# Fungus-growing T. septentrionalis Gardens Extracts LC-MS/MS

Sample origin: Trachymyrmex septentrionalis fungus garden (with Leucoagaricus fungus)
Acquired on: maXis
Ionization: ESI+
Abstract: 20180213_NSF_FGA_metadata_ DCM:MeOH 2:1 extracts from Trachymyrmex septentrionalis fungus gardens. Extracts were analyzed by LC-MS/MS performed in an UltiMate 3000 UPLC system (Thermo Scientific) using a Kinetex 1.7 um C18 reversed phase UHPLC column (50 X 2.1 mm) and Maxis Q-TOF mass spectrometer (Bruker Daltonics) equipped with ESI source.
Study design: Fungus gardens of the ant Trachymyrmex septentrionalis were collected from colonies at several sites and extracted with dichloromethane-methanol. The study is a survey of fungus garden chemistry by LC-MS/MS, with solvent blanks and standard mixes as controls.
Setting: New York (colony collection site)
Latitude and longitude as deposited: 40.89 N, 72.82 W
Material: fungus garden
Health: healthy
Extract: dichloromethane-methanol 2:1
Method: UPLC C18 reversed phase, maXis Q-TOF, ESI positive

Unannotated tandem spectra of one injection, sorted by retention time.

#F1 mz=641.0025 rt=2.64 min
(228.924 : 10)
(274.933 : 9)
(279.982 : 12)
(310.984 : 14)
(339.018 : 12)
(498.001 : 10)
(582.024 : 14)
(602.027 : 100)
(603.031 : 16)
(619.962 : 10)

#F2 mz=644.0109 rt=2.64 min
(260.141 : 17)
(304.013 : 16)
(322.985 : 16)
(402.179 : 17)
(518.002 : 34)
(520.010 : 14)
(582.038 : 33)
(602.027 : 97)
(603.024 : 32)
(644.012 : 100)

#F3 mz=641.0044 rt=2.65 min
(245.102 : 7)
(339.002 : 7)
(518.007 : 14)
(541.010 : 9)
(583.032 : 8)
(601.953 : 6)
(602.023 : 100)
(603.032 : 11)
(604.023 : 8)
(640.998 : 7)

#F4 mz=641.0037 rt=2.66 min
(300.987 : 15)
(357.070 : 11)
(358.180 : 15)
(455.976 : 17)
(518.029 : 13)
(582.000 : 17)
(588.169 : 12)
(602.015 : 100)
(603.035 : 14)
(622.027 : 12)

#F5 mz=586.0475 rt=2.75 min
(185.949 : 17)
(188.004 : 14)
(188.044 : 15)
(267.953 : 21)
(341.062 : 15)
(363.091 : 14)
(378.061 : 15)
(429.075 : 14)
(558.020 : 100)
(583.293 : 13)

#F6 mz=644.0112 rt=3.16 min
(107.090 : 17)
(193.064 : 16)
(283.139 : 18)
(300.985 : 16)
(334.962 : 17)
(352.944 : 18)
(477.994 : 14)
(582.012 : 27)
(602.021 : 100)
(603.253 : 14)

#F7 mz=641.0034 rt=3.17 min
(144.992 : 9)
(222.024 : 13)
(300.982 : 14)
(458.786 : 9)
(498.102 : 8)
(562.006 : 13)
(571.049 : 10)
(601.942 : 8)
(602.026 : 100)
(603.030 : 18)

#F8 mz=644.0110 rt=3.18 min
(153.054 : 14)
(170.079 : 12)
(267.058 : 19)
(293.139 : 12)
(374.043 : 12)
(540.000 : 12)
(602.025 : 100)
(603.010 : 14)
(622.025 : 19)
(644.014 : 29)

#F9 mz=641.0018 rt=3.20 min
(151.114 : 13)
(399.260 : 11)
(430.833 : 12)
(437.202 : 13)
(543.002 : 11)
(586.135 : 16)
(602.025 : 100)
(602.119 : 12)
(603.018 : 34)
(609.228 : 12)

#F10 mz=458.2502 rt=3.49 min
(116.004 : 13)
(122.100 : 18)
(124.997 : 26)
(151.079 : 15)
(184.076 : 100)
(302.997 : 13)
(314.166 : 16)
(324.106 : 14)
(329.102 : 14)
(394.194 : 13)

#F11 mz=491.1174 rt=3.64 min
(137.095 : 23)
(168.098 : 18)
(168.862 : 19)
(173.095 : 19)
(191.141 : 20)
(204.019 : 19)
(233.166 : 17)
(264.929 : 19)
(287.053 : 100)
(369.005 : 17)

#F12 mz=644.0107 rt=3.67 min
(179.030 : 15)
(269.086 : 24)
(298.116 : 18)
(342.160 : 15)
(360.054 : 16)
(455.988 : 21)
(518.010 : 27)
(589.116 : 16)
(602.023 : 100)
(644.004 : 45)

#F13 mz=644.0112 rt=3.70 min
(164.073 : 23)
(254.079 : 18)
(270.979 : 23)
(300.978 : 18)
(367.110 : 18)
(517.998 : 26)
(540.035 : 17)
(602.026 : 53)
(603.025 : 25)
(644.007 : 100)

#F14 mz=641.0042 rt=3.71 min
(161.047 : 16)
(187.060 : 10)
(339.005 : 15)
(495.111 : 11)
(549.451 : 10)
(602.024 : 100)
(602.976 : 11)
(603.031 : 22)
(622.831 : 10)
(640.996 : 37)

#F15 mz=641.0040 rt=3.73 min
(161.105 : 15)
(296.147 : 14)
(306.936 : 15)
(348.001 : 14)
(450.118 : 13)
(518.012 : 13)
(582.014 : 14)
(602.027 : 100)
(603.017 : 17)
(641.003 : 38)

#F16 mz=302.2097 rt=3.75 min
(105.068 : 15)
(118.994 : 16)
(134.025 : 15)
(135.098 : 15)
(165.981 : 12)
(173.104 : 11)
(184.956 : 12)
(195.115 : 14)
(244.009 : 15)
(302.209 : 100)

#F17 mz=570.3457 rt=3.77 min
(126.098 : 10)
(168.017 : 12)
(171.115 : 10)
(184.074 : 100)
(223.041 : 11)
(234.137 : 13)
(272.028 : 11)
(307.097 : 10)
(333.040 : 10)
(376.682 : 11)

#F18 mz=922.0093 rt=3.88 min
(129.061 : 19)
(303.087 : 16)
(325.161 : 20)
(475.118 : 17)
(581.651 : 20)
(587.211 : 14)
(690.194 : 15)
(694.734 : 15)
(697.737 : 15)
(921.999 : 100)

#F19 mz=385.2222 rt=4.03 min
(131.003 : 87)
(131.054 : 71)
(179.104 : 70)
(217.196 : 68)
(226.090 : 81)
(238.097 : 73)
(253.157 : 83)
(259.096 : 71)
(279.016 : 100)
(383.161 : 72)

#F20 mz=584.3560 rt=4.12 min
(183.106 : 13)
(184.072 : 100)
(242.089 : 12)
(260.052 : 10)
(276.124 : 10)
(281.119 : 11)
(345.126 : 11)
(541.312 : 22)
(558.014 : 11)
(581.331 : 14)

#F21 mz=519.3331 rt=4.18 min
(203.142 : 48)
(208.069 : 28)
(231.139 : 35)
(233.152 : 47)
(249.150 : 27)
(261.147 : 33)
(267.162 : 34)
(465.307 : 28)
(501.320 : 28)
(519.326 : 100)

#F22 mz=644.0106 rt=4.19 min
(165.096 : 16)
(203.062 : 19)
(250.041 : 20)
(327.100 : 18)
(340.986 : 18)
(455.990 : 17)
(582.038 : 18)
(602.023 : 100)
(639.943 : 19)
(644.013 : 38)

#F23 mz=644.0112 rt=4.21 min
(208.103 : 16)
(269.933 : 16)
(337.768 : 17)
(533.268 : 16)
(602.012 : 100)
(603.054 : 16)
(605.321 : 19)
(622.008 : 17)
(637.973 : 16)
(644.013 : 58)

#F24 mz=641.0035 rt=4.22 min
(166.051 : 21)
(215.089 : 17)
(261.089 : 15)
(313.099 : 19)
(334.106 : 17)
(453.992 : 15)
(488.771 : 14)
(582.065 : 17)
(602.022 : 100)
(638.977 : 14)

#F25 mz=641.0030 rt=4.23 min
(173.073 : 14)
(176.064 : 14)
(201.086 : 14)
(292.142 : 14)
(319.110 : 14)
(479.187 : 16)
(539.992 : 14)
(602.019 : 100)
(603.022 : 20)
(603.271 : 19)

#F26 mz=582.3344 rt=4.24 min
(104.106 : 19)
(159.116 : 18)
(184.072 : 100)
(241.098 : 20)
(245.037 : 18)
(255.176 : 19)
(289.211 : 18)
(373.229 : 18)
(541.310 : 34)
(542.323 : 19)

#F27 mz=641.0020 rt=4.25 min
(143.118 : 18)
(249.164 : 17)
(354.053 : 14)
(398.030 : 14)
(420.087 : 16)
(602.026 : 100)
(602.657 : 16)
(603.034 : 19)
(622.026 : 29)
(641.011 : 21)

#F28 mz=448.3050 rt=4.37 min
(107.052 : 11)
(121.103 : 10)
(169.085 : 8)
(197.095 : 9)
(205.160 : 6)
(223.028 : 8)
(311.245 : 8)
(359.202 : 8)
(369.193 : 10)
(448.306 : 100)

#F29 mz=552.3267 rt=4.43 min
(95.089 : 12)
(169.108 : 10)
(184.074 : 100)
(213.090 : 15)
(255.109 : 10)
(284.162 : 9)
(331.102 : 9)
(331.248 : 10)
(448.251 : 10)
(537.967 : 9)

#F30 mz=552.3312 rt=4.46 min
(130.060 : 17)
(149.123 : 19)
(153.090 : 17)
(184.073 : 100)
(185.075 : 58)
(258.118 : 17)
(272.110 : 18)
(343.195 : 19)
(403.239 : 19)
(467.279 : 19)

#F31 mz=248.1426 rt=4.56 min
(107.086 : 11)
(128.065 : 6)
(149.062 : 12)
(156.047 : 7)
(156.079 : 100)
(157.093 : 7)
(192.108 : 7)
(216.974 : 9)
(231.059 : 9)
(246.122 : 11)

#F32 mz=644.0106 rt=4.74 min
(117.057 : 19)
(135.118 : 19)
(193.123 : 16)
(236.117 : 15)
(459.964 : 16)
(518.011 : 17)
(592.317 : 15)
(602.028 : 100)
(638.052 : 19)
(644.006 : 41)

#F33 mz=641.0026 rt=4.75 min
(109.068 : 20)
(138.087 : 17)
(197.081 : 21)
(227.143 : 17)
(361.148 : 16)
(440.998 : 16)
(538.277 : 22)
(601.942 : 23)
(602.019 : 100)
(641.010 : 16)

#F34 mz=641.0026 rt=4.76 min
(225.144 : 11)
(275.022 : 12)
(277.180 : 17)
(478.219 : 11)
(539.981 : 13)
(560.159 : 11)
(574.220 : 12)
(602.025 : 100)
(603.022 : 22)
(640.995 : 28)

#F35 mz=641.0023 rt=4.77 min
(286.205 : 24)
(328.085 : 18)
(480.312 : 22)
(546.800 : 20)
(561.731 : 20)
(571.434 : 20)
(602.026 : 100)
(603.010 : 39)
(603.286 : 21)
(618.887 : 20)

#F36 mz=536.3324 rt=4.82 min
(125.002 : 14)
(184.075 : 100)
(185.129 : 12)
(204.063 : 13)
(205.157 : 12)
(207.137 : 13)
(209.114 : 12)
(237.148 : 13)
(335.255 : 18)
(392.967 : 12)

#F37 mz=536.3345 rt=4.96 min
(125.003 : 23)
(184.072 : 100)
(211.143 : 11)
(225.160 : 13)
(291.161 : 11)
(303.145 : 11)
(496.268 : 11)
(500.307 : 13)
(518.323 : 24)
(519.329 : 13)

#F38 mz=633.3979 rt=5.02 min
(177.163 : 11)
(219.182 : 8)
(232.101 : 7)
(235.170 : 10)
(275.063 : 7)
(471.347 : 100)
(472.313 : 12)
(472.353 : 26)
(473.360 : 10)
(545.037 : 8)

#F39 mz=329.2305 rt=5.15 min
(96.997 : 16)
(139.043 : 17)
(145.102 : 21)
(147.118 : 13)
(246.140 : 12)
(264.106 : 15)
(269.159 : 15)
(325.054 : 11)
(327.159 : 18)
(329.235 : 100)

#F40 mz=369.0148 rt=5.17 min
(100.973 : 83)
(144.049 : 68)
(186.004 : 100)
(205.016 : 65)
(253.091 : 90)
(272.104 : 90)
(288.981 : 95)
(308.985 : 75)
(310.183 : 96)
(367.253 : 71)

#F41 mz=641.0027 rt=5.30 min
(221.064 : 16)
(243.147 : 16)
(253.159 : 17)
(349.077 : 23)
(372.959 : 16)
(430.093 : 17)
(534.997 : 16)
(535.231 : 16)
(602.027 : 100)
(603.033 : 17)

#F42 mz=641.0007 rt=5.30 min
(220.131 : 37)
(255.087 : 43)
(427.073 : 42)
(471.169 : 38)
(555.220 : 40)
(602.023 : 100)
(603.198 : 46)
(604.001 : 40)
(611.273 : 47)
(640.994 : 51)

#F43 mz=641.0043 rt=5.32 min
(189.157 : 17)
(209.151 : 13)
(277.189 : 13)
(297.244 : 14)
(320.223 : 13)
(329.204 : 17)
(455.980 : 19)
(510.093 : 13)
(602.025 : 100)
(622.038 : 26)

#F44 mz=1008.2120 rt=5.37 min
(484.458 : 17)
(604.181 : 16)
(621.911 : 22)
(622.026 : 100)
(623.054 : 30)
(680.644 : 18)
(728.789 : 18)
(760.843 : 17)
(785.243 : 17)
(843.095 : 20)

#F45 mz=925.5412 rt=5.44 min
(240.033 : 4)
(246.156 : 4)
(285.160 : 6)
(357.209 : 4)
(437.129 : 5)
(437.191 : 100)
(438.195 : 30)
(545.508 : 4)
(702.955 : 4)
(922.007 : 11)

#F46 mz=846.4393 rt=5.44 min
(119.083 : 18)
(135.080 : 18)
(157.067 : 9)
(394.992 : 11)
(415.200 : 15)
(416.220 : 13)
(436.226 : 9)
(437.136 : 12)
(437.194 : 100)
(622.017 : 9)

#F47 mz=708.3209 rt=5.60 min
(184.075 : 42)
(266.193 : 38)
(267.185 : 19)
(337.108 : 23)
(588.279 : 20)
(623.048 : 14)
(648.295 : 36)
(649.294 : 17)
(659.279 : 14)
(708.320 : 100)

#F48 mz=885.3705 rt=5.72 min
(161.034 : 73)
(185.128 : 51)
(232.142 : 45)
(355.195 : 52)
(500.260 : 50)
(695.958 : 45)
(802.501 : 54)
(822.518 : 52)
(825.346 : 100)
(826.375 : 56)

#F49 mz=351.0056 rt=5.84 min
(125.063 : 84)
(170.119 : 69)
(201.181 : 71)
(245.121 : 72)
(274.080 : 75)
(279.982 : 55)
(288.987 : 100)
(342.080 : 62)
(346.168 : 79)
(348.282 : 55)

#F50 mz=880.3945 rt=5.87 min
(184.066 : 11)
(188.076 : 7)
(318.219 : 13)
(378.237 : 12)
(483.246 : 8)
(760.370 : 8)
(820.366 : 41)
(821.366 : 10)
(821.390 : 13)
(880.393 : 100)

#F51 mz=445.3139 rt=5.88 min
(114.060 : 4)
(145.052 : 5)
(184.074 : 4)
(189.094 : 5)
(204.977 : 4)
(228.180 : 4)
(333.156 : 4)
(362.188 : 18)
(363.206 : 7)
(445.312 : 100)

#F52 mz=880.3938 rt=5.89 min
(109.063 : 8)
(184.076 : 18)
(185.087 : 14)
(357.153 : 8)
(439.243 : 7)
(705.419 : 7)
(820.383 : 29)
(821.378 : 15)
(878.117 : 7)
(880.394 : 100)

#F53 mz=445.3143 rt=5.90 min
(302.906 : 5)
(326.228 : 5)
(355.216 : 5)
(361.178 : 5)
(362.181 : 20)
(363.191 : 9)
(364.199 : 10)
(382.181 : 5)
(443.269 : 5)
(445.313 : 100)

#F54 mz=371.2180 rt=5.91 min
(95.088 : 27)
(109.098 : 22)
(202.982 : 20)
(258.974 : 18)
(266.067 : 40)
(267.072 : 18)
(280.173 : 19)
(329.196 : 30)
(369.208 : 22)
(371.215 : 100)

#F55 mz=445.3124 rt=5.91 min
(143.088 : 9)
(147.079 : 7)
(147.120 : 7)
(199.956 : 9)
(269.193 : 9)
(320.981 : 10)
(333.178 : 7)
(356.169 : 8)
(362.191 : 43)
(445.316 : 100)

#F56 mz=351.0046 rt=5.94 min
(148.105 : 56)
(155.134 : 87)
(193.123 : 61)
(207.067 : 61)
(221.113 : 62)
(225.107 : 58)
(272.145 : 100)
(321.115 : 79)
(329.190 : 63)
(349.225 : 75)

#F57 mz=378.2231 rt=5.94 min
(137.120 : 11)
(157.119 : 11)
(242.977 : 9)
(244.110 : 9)
(267.951 : 8)
(286.161 : 18)
(323.223 : 9)
(335.184 : 8)
(376.211 : 15)
(378.220 : 100)

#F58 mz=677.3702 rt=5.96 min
(177.015 : 6)
(205.057 : 6)
(251.135 : 8)
(436.233 : 7)
(460.311 : 7)
(500.230 : 6)
(515.328 : 17)
(517.345 : 6)
(539.030 : 6)
(677.373 : 100)

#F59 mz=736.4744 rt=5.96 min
(97.055 : 9)
(170.020 : 9)
(184.077 : 100)
(185.075 : 7)
(201.093 : 7)
(314.267 : 8)
(421.654 : 11)
(558.743 : 9)
(687.433 : 10)
(708.441 : 8)

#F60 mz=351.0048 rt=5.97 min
(119.088 : 82)
(149.131 : 89)
(167.105 : 70)
(168.004 : 94)
(232.168 : 79)
(283.114 : 90)
(287.968 : 100)
(348.222 : 76)
(349.177 : 95)
(349.249 : 98)
